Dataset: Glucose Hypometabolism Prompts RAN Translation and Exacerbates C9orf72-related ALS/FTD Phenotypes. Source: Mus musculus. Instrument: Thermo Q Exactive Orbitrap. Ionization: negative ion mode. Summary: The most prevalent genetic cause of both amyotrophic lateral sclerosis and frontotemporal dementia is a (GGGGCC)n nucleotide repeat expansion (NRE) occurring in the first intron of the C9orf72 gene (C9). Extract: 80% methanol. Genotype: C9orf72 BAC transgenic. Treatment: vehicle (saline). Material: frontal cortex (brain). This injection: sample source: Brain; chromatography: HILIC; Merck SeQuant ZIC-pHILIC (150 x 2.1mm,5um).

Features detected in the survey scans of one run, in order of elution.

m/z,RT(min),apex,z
732.722,12.44,3.0e4,-
227.201,12.44,2.8e4,-
420.021,12.46,2.2e5,-
140.976,12.46,1.0e5,-
404.052,12.46,9.3e4,-
485.101,12.46,7.6e4,-
175.946,12.46,7.1e4,-
308.057,12.46,6.7e4,-
684.830,12.46,6.0e4,-
185.082,12.46,5.2e4,-
270.986,12.46,4.8e4,-
187.001,12.46,4.7e4,-
95.025,12.46,4.6e4,-
194.574,12.46,4.1e4,-
173.056,12.46,3.7e4,-
782.808,12.46,3.4e4,-
203.056,12.46,3.1e4,-
80.963,12.46,3.0e4,-
737.736,12.46,2.9e4,-
158.910,12.46,2.9e4,-
96.945,12.48,1.8e5,-
176.999,12.48,5.6e4,-
392.904,12.48,5.3e4,-
399.046,12.48,5.2e4,-
522.942,12.48,4.9e4,-
96.960,12.48,4.6e4,-
330.879,12.48,3.7e4,-
234.007,12.48,3.7e4,-
159.102,12.48,2.7e4,-
252.018,12.50,2.3e5,1
173.009,12.50,1.9e5,-
176.951,12.50,3.2e4,-
153.067,12.50,2.8e4,-
214.996,12.52,2.0e5,-
147.035,12.52,9.0e4,-
219.062,12.52,3.9e4,-
916.237,12.52,3.9e4,2
152.996,12.52,3.2e4,-
96.977,12.52,3.2e4,-
538.819,12.52,3.0e4,-
